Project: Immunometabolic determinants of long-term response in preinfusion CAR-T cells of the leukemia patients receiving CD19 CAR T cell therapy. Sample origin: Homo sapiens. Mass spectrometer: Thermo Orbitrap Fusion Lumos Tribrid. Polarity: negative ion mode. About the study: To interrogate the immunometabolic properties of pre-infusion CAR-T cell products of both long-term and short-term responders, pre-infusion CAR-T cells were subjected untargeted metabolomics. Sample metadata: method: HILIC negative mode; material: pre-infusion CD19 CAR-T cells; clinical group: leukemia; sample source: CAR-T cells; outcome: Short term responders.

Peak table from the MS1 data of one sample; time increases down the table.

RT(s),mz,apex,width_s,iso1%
480,194.9065,2.8e4,13,-
481,202.1217,5.2e4,7,-
482,91.0302,1.3e5,4,-
482,516.8098,3.4e4,14,-
483,202.0344,3.0e4,5,-
483,121.0444,2.4e5,22,-
483,146.9660,1.3e5,18,-
483,161.0092,3.7e4,7,-
483,321.0494,2.8e4,7,-
486,202.0580,1.6e5,9,-
487,124.1219,3.0e5,3,-
487,195.0511,8.0e4,11,-
487,311.0983,4.8e4,27,-
487,112.9993,2.8e5,10,-
487,91.0301,1.3e5,3,-
487,255.0750,1.1e5,9,-
488,154.9656,7.0e4,3,-
488,133.0142,2.2e5,9,-
489,116.0254,1.9e5,12,-
489,141.0233,3.6e4,14,-
489,129.0557,1.7e5,3,-
490,91.0302,1.4e5,3,-
490,201.6858,6.5e4,5,-
491,242.1761,5.4e4,70,-
491,174.0408,4.1e4,6,-
491,178.2919,4.1e4,9,-
491,128.0354,2.2e5,18,-
492,175.0247,6.6e4,4,-
492,218.0665,3.4e4,9,-
492,457.1678,3.1e4,5,-
492,430.0595,2.8e4,4,-
493,73.0295,2.1e5,5,-
493,91.0302,1.4e5,4,-
493,227.0649,1.1e5,7,-
493,398.1197,8.5e4,8,-
493,127.0513,8.2e4,7,-
493,319.0270,7.2e4,5,-
493,257.0278,7.2e4,2,-
494,202.0899,2.9e5,4,-
494,129.0557,1.7e5,4,-
